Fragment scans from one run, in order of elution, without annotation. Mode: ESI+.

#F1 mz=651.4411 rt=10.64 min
+++ (over 30%): [337.113 / 629.111 / 628.776 / 629.445 / 648.704 / 648.954 / 648.453]
++ (10 to 30%): [338.117 / 629.782 / 649.202]
+ (up to 10%): [649.458 / 630.117 / 628.434 / 628.102]

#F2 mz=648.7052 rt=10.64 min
+++ (over 30%): [629.112 / 337.113 / 628.775 / 629.447 / 648.704]
++ (10 to 30%): [629.781 / 338.116]
+ (up to 10%): [628.440 / 630.113 / 628.107 / 645.469 / 630.448]

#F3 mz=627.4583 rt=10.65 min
+++ (over 30%): [625.516 / 317.179 / 447.303 / 389.259 / 621.435 / 505.345 / 563.387 / 409.276 / 438.299 / 467.320 / 525.363 / 627.451]
++ (10 to 30%): [331.217 / 313.208 / 609.428 / 496.340 / 117.093 / 438.798]

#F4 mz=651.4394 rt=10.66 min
+++ (over 30%): [629.112 / 628.777 / 337.113 / 629.445 / 629.781 / 648.703]
++ (10 to 30%): [648.954 / 648.450 / 338.116 / 649.203]
+ (up to 10%): [630.120 / 649.456 / 628.437]

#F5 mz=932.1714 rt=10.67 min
+++ (over 30%): [932.171]
+ (up to 10%): [930.659 / 902.650 / 903.147 / 621.433 / 679.481 / 117.093 / 157.126 / 795.560 / 737.516 / 447.302 / 186.128 / 563.391 / 505.344]

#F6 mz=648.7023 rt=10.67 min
+++ (over 30%): [628.776 / 629.111 / 337.112 / 629.446]
++ (10 to 30%): [648.704 / 629.778]
+ (up to 10%): [338.116 / 630.111 / 628.103]

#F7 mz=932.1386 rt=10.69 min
+++ (over 30%): [932.138]
+ (up to 10%): [930.630 / 621.416 / 505.328 / 447.292 / 117.090 / 737.494 / 795.536 / 563.373 / 903.124]

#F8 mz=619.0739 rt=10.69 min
+++ (over 30%): [619.074 / 438.283 / 467.304 / 447.288 / 380.241 / 389.247 / 409.260]
++ (10 to 30%): [540.001 / 496.326 / 117.089 / 351.221 / 525.343 / 505.331 / 467.806 / 438.786 / 371.237 / 175.130 / 603.402 / 186.121 / 380.745 / 342.217 / 409.765 / 313.195 / 331.203 / 563.369 / 525.847 / 554.363 / 558.010 / 400.257]
+ (up to 10%): [545.360 / 429.275 / 487.322 / 233.171 / 448.290 / 477.983 / 351.723]

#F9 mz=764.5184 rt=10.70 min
+++ (over 30%): [764.520]
++ (10 to 30%): [762.254]
+ (up to 10%): [699.488 / 745.173 / 761.996 / 762.505 / 744.836 / 761.743 / 743.995 / 700.489 / 762.753 / 745.507 / 761.505 / 226.948 / 744.238 / 751.494 / 729.481 / 762.998 / 729.230 / 744.500 / 728.983 / 743.736 / 751.736 / 751.244 / 438.277 / 729.735 / 621.408 / 762.166]

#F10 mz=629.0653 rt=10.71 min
+++ (over 30%): [629.065]
+ (up to 10%): [389.231 / 447.270 / 621.388]

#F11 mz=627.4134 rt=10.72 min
+++ (over 30%): [447.272 / 621.388 / 563.350 / 389.232 / 505.310 / 438.267 / 625.471 / 409.246 / 380.228 / 467.285 / 525.327 / 331.190 / 622.391 / 175.124]
++ (10 to 30%): [117.085 / 409.747 / 467.786 / 496.305 / 564.350 / 438.772 / 317.155 / 371.221 / 313.183]

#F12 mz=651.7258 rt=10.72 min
+++ (over 30%): [629.065 / 628.731 / 629.401 / 337.088]
++ (10 to 30%): [629.734 / 648.656 / 630.069 / 648.907]
+ (up to 10%): [648.406 / 338.091 / 649.158 / 649.415]

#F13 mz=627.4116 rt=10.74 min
+++ (over 30%): [447.266 / 505.311 / 409.244 / 621.387 / 563.347 / 389.231 / 467.287 / 380.226 / 438.265 / 625.472 / 496.304 / 622.388 / 313.183 / 448.272]
++ (10 to 30%): [331.191 / 409.748 / 627.404 / 351.207 / 117.084 / 467.787]

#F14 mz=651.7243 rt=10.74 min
+++ (over 30%): [629.063 / 628.728 / 629.398 / 337.087 / 629.732]
++ (10 to 30%): [648.654 / 648.408 / 648.904 / 630.067]
+ (up to 10%): [338.089 / 649.154 / 649.409 / 648.747 / 608.388]

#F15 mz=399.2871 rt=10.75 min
+++ (over 30%): [399.288]
++ (10 to 30%): [396.434]
+ (up to 10%): [397.436 / 129.979 / 397.276]

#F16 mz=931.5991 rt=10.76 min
+++ (over 30%): [931.599]
+ (up to 10%): [621.386 / 737.464 / 563.345 / 679.424 / 795.502 / 505.307 / 447.270]

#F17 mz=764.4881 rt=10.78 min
+++ (over 30%): [764.489]
+ (up to 10%): [762.216 / 761.967 / 762.472 / 744.212 / 761.717 / 761.459 / 743.959 / 743.702 / 629.063 / 762.684 / 467.283 / 699.458 / 226.939 / 761.552 / 744.463 / 762.722 / 745.200 / 628.738 / 380.225 / 525.323 / 744.720 / 505.308 / 762.971 / 750.959 / 762.884 / 729.204 / 737.475 / 745.475 / 612.387]

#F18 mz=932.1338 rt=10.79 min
+++ (over 30%): [932.134]
+ (up to 10%): [621.409 / 737.491 / 447.288 / 505.326 / 679.447 / 563.367 / 389.245]

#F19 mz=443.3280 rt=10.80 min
+++ (over 30%): [443.328]
+ (up to 10%): [389.164 / 179.063 / 333.103 / 440.400 / 441.311 / 315.092 / 259.027 / 390.170 / 440.502 / 177.024]

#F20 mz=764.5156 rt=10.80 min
+++ (over 30%): [764.517]
+ (up to 10%): [761.999 / 762.250 / 743.984 / 761.498 / 744.241 / 762.490 / 467.300 / 761.744 / 438.279 / 226.946 / 744.494 / 699.490 / 743.736 / 409.259 / 496.319 / 628.753 / 419.250 / 762.747 / 761.263 / 438.785 / 612.406 / 505.335 / 744.732 / 496.830 / 525.345 / 762.997 / 700.488 / 467.812]

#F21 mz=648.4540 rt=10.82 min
+++ (over 30%): [648.455 / 628.774 / 629.107 / 337.112]
++ (10 to 30%): [629.445 / 629.779]
+ (up to 10%): [338.116 / 630.113 / 645.498 / 117.092]

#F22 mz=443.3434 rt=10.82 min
+++ (over 30%): [443.344]
+ (up to 10%): [389.178 / 440.419 / 315.105 / 179.070 / 259.040 / 333.114 / 440.517 / 441.326 / 441.423 / 343.176 / 159.023 / 289.122]

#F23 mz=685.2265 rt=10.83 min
+++ (over 30%): [685.225]
++ (10 to 30%): [681.667 / 682.465 / 681.866 / 682.064 / 683.434]
+ (up to 10%): [629.108 / 683.553 / 683.505 / 628.771 / 682.261 / 629.771 / 681.821 / 681.954 / 226.957 / 683.627 / 682.665 / 682.987 / 682.554 / 629.454 / 681.447 / 682.125 / 682.598]

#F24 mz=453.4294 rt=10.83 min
+++ (over 30%): [453.428 / 450.420]
++ (10 to 30%): [451.418]
+ (up to 10%): [187.039]

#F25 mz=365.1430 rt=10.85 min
+++ (over 30%): [365.143]
++ (10 to 30%): [90.978 / 158.967]
+ (up to 10%): [226.956 / 243.105 / 105.036]

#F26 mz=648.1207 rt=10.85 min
+++ (over 30%): [648.121]
++ (10 to 30%): [628.774 / 629.109]
+ (up to 10%): [337.111 / 629.445 / 629.779 / 338.114 / 409.275 / 467.321 / 389.259 / 447.300 / 621.431]

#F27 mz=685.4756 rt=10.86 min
+++ (over 30%): [685.476]
++ (10 to 30%): [683.425]
+ (up to 10%): [629.109 / 628.770 / 681.861 / 682.067 / 683.566 / 683.935 / 683.488 / 682.489 / 682.232 / 401.241 / 629.782 / 399.224 / 673.068 / 682.606 / 673.251 / 648.457 / 648.786 / 629.430 / 673.962 / 648.116 / 682.649 / 681.968 / 682.997 / 681.713 / 619.459 / 403.244]

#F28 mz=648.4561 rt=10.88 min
+++ (over 30%): [648.457]
+ (up to 10%): [628.774 / 629.109 / 337.111 / 629.443 / 629.778 / 338.114 / 438.298 / 467.319 / 447.303 / 389.259 / 621.433 / 563.390]

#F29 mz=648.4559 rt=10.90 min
+++ (over 30%): [648.456]
+ (up to 10%): [337.111 / 628.774 / 629.109 / 629.442 / 621.432 / 447.301]

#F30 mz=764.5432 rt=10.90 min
+++ (over 30%): [764.543]
+ (up to 10%): [744.015 / 744.265 / 743.764 / 744.519 / 761.548 / 226.957 / 496.342 / 409.277 / 762.532 / 467.319 / 737.512 / 762.272 / 733.005 / 158.968 / 438.299 / 761.766 / 554.386 / 762.033 / 743.516 / 732.758 / 525.360 / 679.471 / 733.261 / 701.518 / 380.257 / 762.616 / 648.463 / 641.950]

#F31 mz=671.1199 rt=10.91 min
+++ (over 30%): [648.456 / 648.122 / 648.791 / 649.125]
++ (10 to 30%): [649.460]
+ (up to 10%): [647.448 / 647.789 / 649.795]

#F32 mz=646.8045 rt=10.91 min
+++ (over 30%): [337.111 / 447.302 / 628.775 / 505.343 / 629.105 / 389.258 / 409.277 / 621.431 / 563.385 / 467.320]
++ (10 to 30%): [380.252 / 438.298 / 496.341 / 117.092 / 525.865 / 448.305 / 467.820 / 438.799]

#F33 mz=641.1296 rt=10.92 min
+++ (over 30%): [638.442 / 638.106 / 638.773]
++ (10 to 30%): [639.111 / 438.298 / 409.274 / 637.948 / 389.259 / 447.302 / 380.254 / 467.321 / 637.694 / 496.341 / 638.194 / 438.798 / 467.824]
+ (up to 10%): [525.362 / 639.439 / 351.233 / 380.757 / 409.776 / 505.346 / 496.843 / 371.250 / 621.433 / 117.092 / 175.137 / 563.390 / 313.203 / 525.862 / 554.383 / 638.606 / 623.107 / 331.214 / 342.226 / 317.174]

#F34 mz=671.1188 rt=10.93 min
+++ (over 30%): [648.456 / 648.122 / 648.791 / 649.125]
++ (10 to 30%): [649.458]
+ (up to 10%): [647.784]

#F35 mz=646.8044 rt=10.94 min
+++ (over 30%): [337.111 / 621.429 / 447.300 / 409.275 / 505.343 / 389.258 / 563.388 / 467.318 / 438.298 / 380.252 / 496.340]
++ (10 to 30%): [117.093 / 628.771 / 629.103 / 496.842 / 467.822 / 409.776 / 622.433 / 331.213 / 448.306 / 313.204 / 351.232]

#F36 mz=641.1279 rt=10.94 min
+++ (over 30%): [638.441 / 638.105 / 638.775]
++ (10 to 30%): [467.318 / 438.299 / 409.275 / 639.108 / 389.259 / 380.253 / 447.300 / 496.339 / 467.821 / 637.943 / 505.343 / 525.364 / 637.690 / 438.796]
+ (up to 10%): [621.433 / 351.232 / 117.092 / 639.442 / 331.217 / 175.135 / 409.779 / 313.203 / 371.246 / 554.383 / 563.384 / 342.225 / 429.291 / 638.611 / 525.862 / 390.262 / 638.195 / 380.757 / 496.842]

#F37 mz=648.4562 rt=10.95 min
+++ (over 30%): [648.456]
+ (up to 10%): [337.111 / 447.302]

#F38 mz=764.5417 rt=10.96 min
+++ (over 30%): [764.544]
+ (up to 10%): [744.016 / 744.264 / 743.766 / 744.519 / 732.759 / 226.958 / 648.121 / 438.297 / 467.319 / 648.456 / 761.522 / 744.763 / 447.303 / 761.774 / 648.790 / 762.020 / 216.930 / 762.278 / 438.797 / 389.257 / 762.623 / 525.860 / 732.506 / 745.015 / 554.382 / 737.514 / 496.338 / 733.000 / 762.539 / 158.968]

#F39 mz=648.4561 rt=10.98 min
+++ (over 30%): [648.456]
+ (up to 10%): [337.112 / 447.301]

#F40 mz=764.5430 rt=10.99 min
+++ (over 30%): [764.544]
+ (up to 10%): [744.013 / 744.267 / 743.766 / 648.118 / 744.513 / 761.523 / 226.957 / 733.000 / 761.771 / 744.771 / 648.455 / 732.513 / 762.027 / 467.321 / 496.345 / 438.295 / 525.364 / 648.788 / 737.515 / 732.756 / 554.392 / 447.300 / 762.269 / 554.885 / 525.865 / 733.510 / 409.279 / 389.259 / 733.257 / 679.479]

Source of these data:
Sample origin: Homo sapiens
Mass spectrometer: impact
Preparation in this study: C18 reversed-phase UHPLC on a Bruker Maxis Impact, positive polarity LC-MS/MS. Solvent blanks, standard mixes and swab blanks run alongside samples.
Method: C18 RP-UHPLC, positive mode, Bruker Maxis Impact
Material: Stool
Project: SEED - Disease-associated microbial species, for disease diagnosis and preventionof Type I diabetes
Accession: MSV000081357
